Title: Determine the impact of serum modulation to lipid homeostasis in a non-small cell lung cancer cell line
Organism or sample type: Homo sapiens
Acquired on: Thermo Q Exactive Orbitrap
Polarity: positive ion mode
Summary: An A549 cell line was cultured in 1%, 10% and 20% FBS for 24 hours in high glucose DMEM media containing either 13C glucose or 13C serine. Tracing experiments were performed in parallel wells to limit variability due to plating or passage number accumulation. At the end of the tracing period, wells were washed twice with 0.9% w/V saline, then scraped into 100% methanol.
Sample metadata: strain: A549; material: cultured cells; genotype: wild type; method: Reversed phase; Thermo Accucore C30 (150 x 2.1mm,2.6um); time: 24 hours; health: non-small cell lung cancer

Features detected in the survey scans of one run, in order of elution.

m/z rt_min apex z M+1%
566.541 22.51 1.5e5 - -
805.751 22.51 1.4e5 - -
979.806 22.52 1.3e5 1 75
559.556 22.53 1.8e5 - -
311.294 22.54 1.8e5 - -
740.676 22.55 8.5e5 1 46
617.547 22.55 1.4e5 1 46
612.592 22.56 8.3e5 1 38
745.631 22.57 1.3e5 1 54
870.739 22.58 1.3e5 - -
766.691 22.58 1.2e5 - -
871.743 22.58 1.2e5 - -
907.764 22.69 1.9e5 - -
923.818 22.70 1.3e5 - -
589.603 22.71 2.3e5 - -
909.770 22.71 1.6e5 - -
602.589 22.71 1.2e5 - -
944.769 22.72 1.5e5 1 53
906.760 22.72 1.5e5 - -
1000.814 22.72 1.4e5 1 79
921.811 22.72 1.3e5 - -
919.804 22.72 1.2e5 - -
996.800 22.73 4.7e5 1 79
973.794 22.74 2.3e5 1 78
900.741 22.74 2.3e5 - -
904.754 22.74 1.6e5 - -
902.747 22.74 1.2e5 - -
999.809 22.75 2.2e5 - -
970.785 22.76 4.4e5 1 70
905.757 22.76 2.0e5 - -
895.795 22.76 1.2e5 - -
540.503 22.77 1.0e6 1 31
806.667 22.77 6.0e5 1 54
903.751 22.77 2.1e5 - -
590.606 22.77 1.1e5 - -
784.732 22.78 7.6e5 - -
813.769 22.78 4.9e5 1 45
500.472 22.78 3.0e5 1 40
939.833 22.78 2.9e5 1 49
929.799 22.78 2.6e5 - -
947.859 22.78 1.7e5 1 51
778.230 22.78 1.2e5 - -
806.722 22.78 1.2e5 - -
884.755 22.78 1.2e5 - -
905.791 22.79 6.1e5 1 76
935.819 22.79 5.9e5 1 61
933.813 22.79 5.0e5 1 73
931.806 22.79 3.7e5 - -
928.735 22.79 1.8e5 1 60
925.725 22.79 1.8e5 1 62
943.846 22.79 1.6e5 1 54
789.687 22.79 1.3e5 - -
907.798 22.80 8.6e5 1 55
885.672 22.80 4.7e5 - -
903.785 22.80 4.6e5 1 65
902.782 22.80 2.0e5 - -
901.778 22.80 2.0e5 - -
899.709 22.80 1.5e5 1 61
901.744 22.80 1.2e5 - -
923.851 22.81 2.5e5 1 45
885.795 22.81 2.2e5 1 66
930.802 22.81 1.9e5 - -
911.812 22.82 6.5e5 1 48
863.690 22.82 3.2e5 1 69
868.738 22.82 3.0e5 1 62
915.826 22.82 3.0e5 1 69
932.810 22.82 2.4e5 - -
879.775 22.82 1.8e5 1 81
919.838 22.82 3.6e5 1 59
881.780 22.82 2.7e5 1 59
886.676 22.82 2.6e5 - -
891.815 22.82 2.4e5 1 60
871.748 22.82 2.2e5 1 54
889.809 22.82 2.2e5 1 61
895.827 22.82 1.6e5 1 68
877.769 22.82 1.3e5 1 86
902.719 22.82 1.2e5 - -
914.826 22.83 2.3e5 - -
754.691 22.84 2.5e5 1 48
1022.816 22.86 3.5e5 1 62
550.592 22.87 1.2e5 - -
946.784 22.88 3.9e5 1 60
949.795 22.88 2.8e5 1 76
997.803 22.88 2.7e5 - -
1025.825 22.88 1.8e5 1 60
224.063 22.88 1.1e5 - -
999.813 22.91 2.0e5 - -
796.738 22.92 3.9e5 1 60
770.722 22.98 1.3e5 1 52
661.660 23.01 1.2e5 - -
972.800 23.02 2.8e5 1 69
573.569 23.02 1.1e5 - -
900.781 23.06 1.7e5 - -
896.769 23.07 4.1e5 - -
870.753 23.07 2.0e5 1 60
937.795 23.09 2.6e5 1 60
934.785 23.10 2.2e5 1 66
908.768 23.11 2.3e5 - -
298.081 23.11 1.1e5 - -
843.815 23.13 6.3e5 1 58
